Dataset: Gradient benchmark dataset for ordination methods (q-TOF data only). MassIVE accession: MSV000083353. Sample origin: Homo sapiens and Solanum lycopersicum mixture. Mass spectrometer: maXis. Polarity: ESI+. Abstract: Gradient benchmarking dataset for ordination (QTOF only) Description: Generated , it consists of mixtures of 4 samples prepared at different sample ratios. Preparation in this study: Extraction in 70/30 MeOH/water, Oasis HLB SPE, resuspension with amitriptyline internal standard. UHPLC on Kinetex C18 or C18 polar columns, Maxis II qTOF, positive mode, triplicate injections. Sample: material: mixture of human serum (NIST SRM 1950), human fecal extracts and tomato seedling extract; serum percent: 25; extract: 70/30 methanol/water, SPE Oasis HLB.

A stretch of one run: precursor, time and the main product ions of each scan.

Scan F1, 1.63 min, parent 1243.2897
abundant at m/z 633.139.
less abundant at m/z 634.141 303.049.
low abundance at m/z 649.105 635.144 629.047 331.101.

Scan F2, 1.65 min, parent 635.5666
abundant at m/z 633.137 331.098.
less abundant at m/z 622.029 503.046 377.014 332.099 324.019 303.048 219.018.
low abundance at m/z 633.072 631.091 623.010 539.998 395.023 359.000 341.008 333.109 326.033 325.040 237.019 203.025 159.003.

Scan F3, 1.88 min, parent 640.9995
abundant at m/z 602.024.
less abundant at m/z 603.026 582.022 455.986.
low abundance at m/z 641.007 637.972 619.968 617.977 604.033 601.959 581.925 561.992 519.991 518.006 456.996 435.976 393.985 337.206 303.046 301.093 268.978 208.964.

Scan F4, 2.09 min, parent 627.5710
abundant at m/z 625.034 624.034 622.031.
less abundant at m/z 623.026 621.974 542.011 539.998 487.055 384.036 379.030 361.021 343.008 287.054 219.018 201.008.
low abundance at m/z 626.031 623.946 541.000 469.039 393.964 363.022 361.145.

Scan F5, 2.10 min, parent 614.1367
abundant at m/z 331.099 287.058.
less abundant at m/z 469.044 403.038 379.036 361.017 309.035 308.027 288.056 219.013 201.009 110.072.
low abundance at m/z 487.031 471.096 362.017 347.059 335.165 324.999 287.004 257.036 245.027 98.975.

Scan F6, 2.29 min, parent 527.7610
abundant at m/z 414.335.
less abundant at m/z 415.338 145.046 112.077.
low abundance at m/z 417.351 416.342 357.228 295.938 255.207 241.091 171.112 161.137 149.093 140.107 128.038 127.038 115.039 114.093 105.073 101.020 99.036 97.028.

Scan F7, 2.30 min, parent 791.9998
abundant at m/z 263.139 110.070.
less abundant at m/z 492.214 464.217 443.193 350.144 311.138 310.140 264.144 155.081.
low abundance at m/z 764.346 729.940 705.340 655.282 577.268 527.758 421.182 372.169 367.162 354.162 301.132 115.086.

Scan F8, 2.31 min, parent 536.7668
abundant at m/z 528.265 527.763.
less abundant at m/z 528.765 414.334 112.075.
low abundance at m/z 529.270 479.135 461.745 457.707 457.205 446.734 415.337 273.224 255.210 161.133 124.113 113.081.

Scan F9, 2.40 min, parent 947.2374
abundant at m/z 303.049 207.065.
less abundant at m/z 640.134 639.132 622.127 621.127 604.115 603.113 507.089 479.094 321.091 304.055 275.092 167.034.
low abundance at m/z 641.156 575.107 525.108 519.085 508.093 480.106 219.061 97.030.

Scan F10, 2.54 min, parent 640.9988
abundant at m/z 602.024.
less abundant at m/z 603.020 582.018.
low abundance at m/z 637.978 622.015 619.968 599.963 562.021 539.994 520.005 518.005 477.995 455.990 419.038 337.206 328.116 323.093 300.979 206.972.

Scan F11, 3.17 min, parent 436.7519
abundant at m/z 416.352.
less abundant at m/z 417.355 255.210 161.133.
low abundance at m/z 418.361 399.346 398.340 273.221 147.117 145.050 127.040 97.029.

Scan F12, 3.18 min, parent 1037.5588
abundant at m/z 1035.556 1034.553.
low abundance at m/z 1037.563 578.405 417.355 416.352 273.221 255.210.

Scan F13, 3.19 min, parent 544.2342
abundant at m/z 416.351.
less abundant at m/z 417.354 398.340 378.024 276.998 275.992 273.222 255.210 161.132.
low abundance at m/z 458.363 414.335 379.032 311.994 290.005 288.999 287.995 234.991 216.980 215.973 187.976 186.967 145.049.

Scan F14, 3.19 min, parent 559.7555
abundant at m/z 416.352 363.061.
less abundant at m/z 537.261 536.757 529.269 528.772 528.265 527.765 471.233 470.732 457.209 417.356 389.707 345.051 326.690 317.685 279.040 255.211 237.030 219.017 201.007 161.130.

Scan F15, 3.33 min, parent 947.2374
abundant at m/z 639.134.
less abundant at m/z 640.138 621.127 485.073 479.099 301.035 207.065.
low abundance at m/z 641.151 639.048 622.135 507.099 480.111 451.103 371.037 337.094 327.045 303.084 302.038 273.043 251.092 220.070 208.075.

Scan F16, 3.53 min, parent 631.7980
abundant at m/z 207.065.
less abundant at m/z 631.801 416.353 208.068 175.039 161.131 126.129.
low abundance at m/z 622.784 622.033 560.230 417.350 373.127 369.113 329.085 329.055 255.208 247.080 177.047 159.122 149.097 147.048 109.066.

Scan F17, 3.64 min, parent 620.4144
abundant at m/z 540.006.
less abundant at m/z 558.016 477.990 475.993 455.986 415.972 413.977 393.970 331.953.
low abundance at m/z 559.020 541.010 478.986 457.984 373.965 353.955 351.960 333.949 329.959 290.928 289.942 269.936 125.991.

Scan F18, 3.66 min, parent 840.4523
abundant at m/z 840.456.
low abundance at m/z 622.038 282.148 177.054.

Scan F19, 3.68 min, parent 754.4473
abundant at m/z 754.452.
less abundant at m/z 736.447 255.210 177.053.
low abundance at m/z 737.435 689.927 622.051 602.031 339.109 335.162 261.072 256.213.

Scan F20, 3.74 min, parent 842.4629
abundant at m/z 842.469.
low abundance at m/z 528.096 514.178 183.107 177.055.

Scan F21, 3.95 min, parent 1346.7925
abundant at m/z 292.103 274.092 204.087 186.075.
less abundant at m/z 1097.597 366.143 293.109 275.096 217.080 197.043 167.036 144.064 138.054 126.056 121.029.
low abundance at m/z 288.122 276.096 232.078 190.079 189.087 168.068 161.087.

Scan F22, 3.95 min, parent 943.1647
abundant at m/z 274.093 186.077.
less abundant at m/z 387.190 316.114 292.099 288.119 275.095 256.078 218.083 217.081 214.071 204.086 197.047 189.094 173.091 161.094 144.064 129.101 126.053 121.027 120.079 96.047.

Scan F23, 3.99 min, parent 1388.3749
abundant at m/z 274.093.
less abundant at m/z 495.181 366.138 292.105 288.115 275.091 256.085 217.082 214.064 204.085 197.046 186.075 144.062 126.051.
low abundance at m/z 1388.361 1346.941 1346.725 293.116 293.086 238.078 138.051 127.034.

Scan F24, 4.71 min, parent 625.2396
abundant at m/z 622.029.
less abundant at m/z 623.031 540.006.
low abundance at m/z 558.016 541.009 488.169 477.989 475.994 455.988 415.973 413.976 393.971 351.086 331.953 325.106 308.067.

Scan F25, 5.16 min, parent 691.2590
abundant at m/z 691.256.
less abundant at m/z 660.242 649.997 602.018 540.004.
low abundance at m/z 677.202 662.248 661.247 633.236 632.226 622.027 602.225 601.231 600.223 600.184 582.014 572.181 278.070 240.126 156.154.

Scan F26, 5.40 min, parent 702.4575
abundant at m/z 316.283.
less abundant at m/z 317.292 298.275 280.261.
low abundance at m/z 687.298 674.261 674.119 644.037 643.976 409.159 336.179 299.274 281.268 254.247 250.252 221.228 123.111 108.087.

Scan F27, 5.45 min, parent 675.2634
abundant at m/z 675.267.
less abundant at m/z 660.243.
low abundance at m/z 673.349 662.243 661.230 658.277 657.259 647.256 645.240 644.245 643.243 635.251 617.226 602.027 574.200 573.217 557.199 556.194 555.180 531.195 511.193 116.965.

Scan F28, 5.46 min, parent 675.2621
abundant at m/z 675.266.
less abundant at m/z 657.259 644.242.
low abundance at m/z 673.339 662.249 661.253 660.248 659.257 658.259 646.254 645.247 644.181 643.244 633.258 617.205 573.202 557.197 556.194 555.187 512.209 498.186 497.182.

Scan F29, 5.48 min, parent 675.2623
abundant at m/z 675.266.
less abundant at m/z 657.256 645.250 644.246 643.242.
low abundance at m/z 673.344 660.258 659.256 658.260 647.259 646.250 643.173 617.219 616.219 558.204 557.199 556.192 512.209 511.196 499.185 498.187 497.181.

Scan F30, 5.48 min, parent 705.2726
abundant at m/z 705.277.
low abundance at m/z 691.244 690.241 675.256 647.250 646.256 644.012 615.253 511.333 449.142 307.148 306.126 279.245 273.184.

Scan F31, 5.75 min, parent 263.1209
abundant at m/z 131.001.
less abundant at m/z 227.019 177.009 167.024 149.011 112.991 98.977.
low abundance at m/z 204.031 191.022 189.003 161.014 158.995 147.030 143.002 132.002 124.991 116.987 113.993 110.974 105.071 100.991 97.018.

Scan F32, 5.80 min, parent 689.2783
abundant at m/z 689.276.
less abundant at m/z 671.267 659.260 658.258 657.248.
low abundance at m/z 674.261 673.264 672.270 661.266 660.258 644.241 643.235 631.228 630.227 629.239 571.209 558.204 557.197 556.196 499.185 498.179 497.176.

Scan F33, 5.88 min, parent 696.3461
abundant at m/z 358.164.
less abundant at m/z 537.302 358.666 277.138 261.219 228.058.
low abundance at m/z 696.351 615.324 538.304 365.103 359.167 353.265 335.258 321.047 317.176 293.051 278.143 262.226 243.210 219.017 156.037 147.031.

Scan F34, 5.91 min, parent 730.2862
abundant at m/z 333.152.
less abundant at m/z 406.174 334.153.
low abundance at m/z 505.243 429.167 408.188 407.186 377.166 376.171 341.164 335.254 335.157 333.093 332.144 331.163 330.127 283.110 217.983 201.978 199.978 184.074 161.966.

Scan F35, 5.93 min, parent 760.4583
abundant at m/z 760.461.
less abundant at m/z 321.050.
low abundance at m/z 700.370 699.363 622.013 521.066 455.089 437.094 398.242 340.127 339.061 293.060 292.187 275.041 261.021 249.076 184.071 158.995.

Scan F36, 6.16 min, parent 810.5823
abundant at m/z 810.588.
less abundant at m/z 437.192 256.215 255.212 161.134.
low abundance at m/z 793.601 792.571 667.460 440.898 438.194 396.202 387.830 266.281 184.071 147.065 145.111 114.092.

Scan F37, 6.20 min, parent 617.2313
abundant at m/z 617.234 540.015 264.969.
less abundant at m/z 579.213 558.026 477.993 455.991 413.977 393.974 391.217 375.040 357.013 335.193 331.957 317.174 300.991 296.994 282.984 274.938 242.986 206.972 204.971.

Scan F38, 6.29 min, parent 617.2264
abundant at m/z 617.230.
less abundant at m/z 337.275 335.191 317.180 300.992 283.018 282.980 264.968.
low abundance at m/z 599.212 558.012 557.208 540.004 391.214 375.025 357.018 338.278 318.183 266.960 246.963 242.983 201.008 182.996.

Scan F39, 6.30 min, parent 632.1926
abundant at m/z 333.150.
less abundant at m/z 473.201 374.990 372.988 371.979 363.252 335.257 334.157 332.147 331.132 298.955.
low abundance at m/z 407.182 338.966 335.152 330.136 319.193 314.966 312.970 262.926 255.059 198.966 187.976.

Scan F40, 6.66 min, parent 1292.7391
abundant at m/z 1292.751 396.326.
less abundant at m/z 415.344 414.337 397.325 307.228 253.196.
low abundance at m/z 837.609 836.591 778.643 679.880 523.161 423.276 405.264 387.240 291.194 261.224 168.138 133.051 104.109.

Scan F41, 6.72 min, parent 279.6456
abundant at m/z 184.074 124.999.
less abundant at m/z 257.105 240.103 216.978 201.923 198.969 192.959 190.959 185.078 181.024 180.956 172.950 166.063 162.948 154.940 136.927 130.999 118.920 110.974 104.105 98.985.

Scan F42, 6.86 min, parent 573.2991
abundant at m/z 313.273.
less abundant at m/z 314.278 155.011.
low abundance at m/z 335.067 315.281 261.037 239.238 184.070 173.019 109.102 98.984 95.086.

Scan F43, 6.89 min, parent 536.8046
abundant at m/z 502.328 473.197 184.073 104.105.
less abundant at m/z 520.339 502.265 499.215 455.187 338.279 337.269 337.201 335.190 318.187 317.181 293.050 240.096 210.967 199.030 185.079 177.007 158.994 98.977.

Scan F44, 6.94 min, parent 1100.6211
abundant at m/z 520.339.
less abundant at m/z 521.346 184.073 104.107.
low abundance at m/z 542.322 522.345 502.331.

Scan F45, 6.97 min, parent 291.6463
abundant at m/z 198.968 184.075.
less abundant at m/z 216.983 210.970 192.955 190.958 180.959 172.954 162.949 154.941 136.931 131.006 125.002 112.990 104.105.
low abundance at m/z 285.141 263.096 228.972 185.079 166.063 91.054 86.093.

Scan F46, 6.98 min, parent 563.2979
abundant at m/z 507.250.
less abundant at m/z 361.277 343.191 203.181 184.072 146.984 104.106.
low abundance at m/z 508.253 507.169 497.196 479.192 463.220 367.191 317.178 294.984 289.141 263.240 191.002 158.996 157.104 121.108 91.059.

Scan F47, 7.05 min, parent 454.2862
abundant at m/z 313.273.
less abundant at m/z 314.274 282.281.
low abundance at m/z 363.217 340.240 283.292 283.200 257.246 223.088 216.060 185.099 155.017 151.076 98.986 97.104.

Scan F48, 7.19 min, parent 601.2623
abundant at m/z 601.261.
low abundance at m/z 599.234 598.246 595.257 345.016 340.299 339.291 270.987 270.955 268.961 266.989 198.968.

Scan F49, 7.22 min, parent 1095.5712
abundant at m/z 539.286.
less abundant at m/z 540.290 313.272 239.235.
low abundance at m/z 541.290 314.277 257.246 240.240 209.010 190.999 127.037.

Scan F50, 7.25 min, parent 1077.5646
abundant at m/z 539.286.
less abundant at m/z 540.293 313.273 239.236.
low abundance at m/z 595.255 542.282 541.287 520.338 465.254 314.270 257.247 240.240 209.006 190.999 184.075.

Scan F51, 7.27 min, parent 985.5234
abundant at m/z 539.291 169.026.
less abundant at m/z 541.290 540.290 313.272 261.222 239.234 190.998.
low abundance at m/z 429.246 314.275 257.245 243.208 240.240 209.006 172.990 170.029 154.998 151.004 127.039 109.101 109.028 97.030.

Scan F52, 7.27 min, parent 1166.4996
abundant at m/z 611.208 610.208 371.982.
less abundant at m/z 613.224 612.213 595.236 508.175 468.208 374.985 372.984 313.273.
low abundance at m/z 631.229 614.216 592.205 575.203 551.195 550.184 496.336 484.206 410.212 369.982 297.938.

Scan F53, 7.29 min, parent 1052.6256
abundant at m/z 496.338.
less abundant at m/z 497.341 184.073.
low abundance at m/z 498.343 478.329 104.107.

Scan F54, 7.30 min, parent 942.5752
abundant at m/z 496.338.
less abundant at m/z 497.340 184.073 104.107.
low abundance at m/z 498.343 478.328 185.075.

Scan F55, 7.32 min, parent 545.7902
abundant at m/z 184.073.
less abundant at m/z 496.334 313.204 300.991 282.980 104.106.
low abundance at m/z 535.230 497.335 369.225 357.018 331.216 313.276 284.974 264.969 258.110 246.952 242.985 240.970 201.010 185.073 182.997 124.999.

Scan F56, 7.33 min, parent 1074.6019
abundant at m/z 518.321 496.340.
less abundant at m/z 519.322 497.344 459.247 184.074 104.107.
low abundance at m/z 1074.589 539.285 520.335 518.209 498.340 478.325 461.247 460.249 459.171 313.270 239.237.

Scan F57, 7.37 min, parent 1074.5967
abundant at m/z 518.321 496.338.
less abundant at m/z 519.319 497.342 459.246 184.072 104.107.
low abundance at m/z 959.309 601.256 595.245 539.292 520.322 478.319 461.261 460.254 239.236 201.066 86.098.

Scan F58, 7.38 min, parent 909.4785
abundant at m/z 909.483.
low abundance at m/z 907.482 747.439 682.348 681.342 632.171 631.250 613.226 601.255 597.255 596.248 595.250 564.783 518.322 497.338 496.339 353.270 335.254 254.109 184.075 104.107.

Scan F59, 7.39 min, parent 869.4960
abundant at m/z 545.383 335.259.
less abundant at m/z 690.430 689.427 627.480 546.386 527.372 429.220 336.259 335.214 285.167 267.158 261.224 211.132 193.122.
low abundance at m/z 547.383 393.186 227.124 212.136 127.035 104.104 97.032.

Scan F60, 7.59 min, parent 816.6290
abundant at m/z 816.636.
less abundant at m/z 255.211 161.131 114.092.
low abundance at m/z 798.627 622.031 401.294 253.190 240.244 239.246 201.090 97.063 97.027.

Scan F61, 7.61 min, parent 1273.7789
abundant at m/z 1273.786.
less abundant at m/z 416.354 401.292 398.342 255.208.
low abundance at m/z 1004.842 817.658 816.617 417.355 402.297 399.337 383.285 273.219 269.145 239.238 146.050.

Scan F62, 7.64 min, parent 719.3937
abundant at m/z 719.398.
less abundant at m/z 491.262.
low abundance at m/z 717.451 717.362 557.343 493.265 492.264 470.205 469.276 469.203 308.224 307.225 285.100 251.127 243.083 211.132 203.055 145.049 133.102 127.036 121.098 109.102.

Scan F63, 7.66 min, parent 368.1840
abundant at m/z 285.101 267.091.
less abundant at m/z 249.081.
low abundance at m/z 330.315 310.307 309.174 289.147 287.116 286.103 285.034 268.093 267.050 257.112 221.081 211.058 205.056 203.056 199.070 133.099 95.084.
